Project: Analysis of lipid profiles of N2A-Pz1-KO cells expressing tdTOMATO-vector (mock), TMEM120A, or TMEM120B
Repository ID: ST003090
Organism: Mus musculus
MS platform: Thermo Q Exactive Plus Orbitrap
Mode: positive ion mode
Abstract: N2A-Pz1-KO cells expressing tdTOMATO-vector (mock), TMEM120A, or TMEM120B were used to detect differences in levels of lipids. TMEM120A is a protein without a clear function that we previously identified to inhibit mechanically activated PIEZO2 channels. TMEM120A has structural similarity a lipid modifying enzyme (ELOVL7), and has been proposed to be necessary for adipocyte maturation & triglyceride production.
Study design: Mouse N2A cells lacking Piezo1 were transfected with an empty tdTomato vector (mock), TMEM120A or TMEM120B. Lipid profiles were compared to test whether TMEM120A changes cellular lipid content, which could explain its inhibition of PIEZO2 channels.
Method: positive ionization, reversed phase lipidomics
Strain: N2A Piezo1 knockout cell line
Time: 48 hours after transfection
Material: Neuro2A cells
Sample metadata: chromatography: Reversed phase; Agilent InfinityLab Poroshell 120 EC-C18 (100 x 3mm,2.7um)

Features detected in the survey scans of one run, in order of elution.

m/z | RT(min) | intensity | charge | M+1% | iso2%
241.252 | 15.93 | 2.3e5 | - | - | -
922.770 | 15.93 | 1.9e5 | 1 | 64 | -
1155.582 | 15.93 | 1.7e5 | 1 | 49 | -
627.611 | 15.94 | 2.3e5 | - | - | -
565.555 | 15.96 | 4.2e5 | - | - | -
610.614 | 15.96 | 3.5e5 | 1 | 43 | -
240.268 | 15.96 | 2.4e5 | - | - | -
797.662 | 15.96 | 1.8e5 | - | - | -
538.556 | 15.97 | 2.5e5 | 1 | 35 | -
908.791 | 15.97 | 2.2e5 | 1 | 77 | -
861.751 | 15.97 | 2.1e5 | 1 | 55 | -
521.529 | 15.97 | 1.8e5 | - | - | -
856.796 | 15.98 | 7.5e5 | 1 | 60 | 21
587.537 | 15.98 | 6.2e5 | 1 | 42 | -
626.608 | 15.98 | 6.0e5 | - | - | -
980.879 | 15.98 | 1.6e5 | 1 | 87 | -
780.707 | 16.00 | 1.3e6 | 1 | 52 | 12
608.597 | 16.00 | 1.0e6 | 1 | 45 | -
896.791 | 16.00 | 6.8e5 | 1 | 60 | -
566.559 | 16.00 | 1.7e5 | - | - | -
882.811 | 16.01 | 6.7e5 | 1 | 59 | -
564.571 | 16.01 | 4.6e5 | 1 | 42 | -
1006.817 | 16.01 | 2.4e5 | 1 | 65 | -
650.717 | 16.01 | 1.7e5 | - | - | -
818.723 | 16.03 | 9.1e5 | 1 | 52 | -
875.853 | 16.03 | 1.6e5 | - | - | -
887.767 | 16.03 | 1.6e5 | - | - | -
840.765 | 16.04 | 7.5e5 | 1 | 53 | 15
712.587 | 16.04 | 1.6e5 | - | - | -
1032.833 | 16.05 | 3.1e5 | - | - | -
908.827 | 16.05 | 2.4e5 | - | - | -
680.597 | 16.05 | 2.0e5 | 1 | 48 | -
806.723 | 16.07 | 1.1e6 | 1 | 55 | 12
868.739 | 16.07 | 1.7e5 | 1 | 67 | -
570.582 | 16.08 | 8.1e5 | 1 | 45 | -
773.662 | 16.08 | 6.4e5 | 1 | 52 | -
762.603 | 16.08 | 2.8e5 | - | - | -
924.858 | 16.08 | 1.9e5 | - | - | -
898.770 | 16.10 | 1.1e6 | 1 | 58 | 17
754.728 | 16.10 | 7.6e5 | 1 | 51 | 14
885.673 | 16.10 | 5.1e5 | 1 | 62 | 24
838.785 | 16.10 | 4.6e5 | 1 | 62 | -
852.801 | 16.10 | 4.3e5 | 1 | 67 | -
896.712 | 16.10 | 1.8e5 | 1 | 75 | -
780.743 | 16.11 | 1.2e6 | 1 | 59 | -
864.801 | 16.11 | 5.5e5 | - | - | -
866.780 | 16.11 | 4.6e5 | 1 | 62 | -
908.748 | 16.11 | 3.5e5 | 1 | 69 | -
596.597 | 16.11 | 2.8e5 | - | - | -
1033.837 | 16.11 | 2.1e5 | - | - | -
964.811 | 16.11 | 1.9e5 | 1 | 69 | -
759.684 | 16.11 | 1.7e5 | - | - | -
799.678 | 16.13 | 9.0e5 | 1 | 55 | 18
668.654 | 16.13 | 1.6e5 | 1 | 47 | -
688.587 | 16.14 | 1.3e6 | 1 | 48 | 11
878.817 | 16.14 | 4.8e5 | 1 | 68 | -
950.799 | 16.14 | 4.4e5 | - | - | -
844.738 | 16.14 | 4.2e5 | - | - | -
863.691 | 16.14 | 3.2e5 | 1 | 73 | -
1055.900 | 16.14 | 2.3e5 | 1 | 73 | -
785.699 | 16.14 | 2.2e5 | 1 | 53 | -
778.707 | 16.15 | 5.0e5 | 1 | 52 | -
865.804 | 16.15 | 3.8e5 | - | - | -
894.754 | 16.15 | 2.8e5 | 1 | 55 | -
1036.866 | 16.15 | 2.7e5 | 1 | 71 | -
695.691 | 16.15 | 2.7e5 | 1 | 47 | -
782.749 | 16.15 | 1.6e5 | - | - | -
924.786 | 16.17 | 6.3e5 | 1 | 62 | -
764.691 | 16.17 | 5.8e5 | 1 | 54 | -
832.738 | 16.17 | 4.5e5 | - | - | -
806.759 | 16.17 | 4.2e5 | - | - | -
699.568 | 16.17 | 2.4e5 | 1 | 61 | -
561.560 | 16.17 | 2.2e5 | - | - | -
722.644 | 16.18 | 3.6e5 | 1 | 58 | -
951.802 | 16.18 | 3.0e5 | 1 | 33 | -
845.742 | 16.18 | 2.4e5 | - | - | -
535.545 | 16.18 | 2.3e5 | 1 | 51 | -
578.587 | 16.20 | 9.3e5 | 1 | 40 | -
896.770 | 16.20 | 7.6e5 | 1 | 57 | -
552.571 | 16.20 | 4.7e5 | 1 | 41 | -
870.754 | 16.20 | 4.2e5 | 1 | 66 | -
712.717 | 16.20 | 4.0e5 | 1 | 44 | -
890.816 | 16.20 | 3.5e5 | 1 | 60 | -
782.723 | 16.21 | 1.4e6 | 1 | 61 | 17
738.603 | 16.21 | 1.1e6 | 1 | 54 | 16
904.832 | 16.21 | 3.1e5 | 1 | 70 | -
849.773 | 16.21 | 3.1e5 | - | - | -
787.679 | 16.21 | 1.6e5 | - | - | -
856.759 | 16.22 | 6.1e5 | - | - | -
825.694 | 16.22 | 5.9e5 | 1 | 60 | -
409.383 | 16.22 | 4.5e5 | 1 | 36 | -
604.602 | 16.22 | 2.1e5 | - | - | -
682.649 | 16.24 | 3.2e5 | 1 | 62 | -
714.603 | 16.25 | 1.2e6 | 1 | 48 | 12
726.697 | 16.25 | 6.6e5 | 1 | 53 | 18
924.822 | 16.27 | 1.6e6 | 1 | 65 | 21
884.827 | 16.27 | 1.2e6 | 1 | 55 | 19
857.763 | 16.27 | 3.5e5 | 1 | 21 | 27
882.775 | 16.27 | 2.3e5 | - | - | -
936.822 | 16.27 | 1.6e5 | 1 | 69 | -
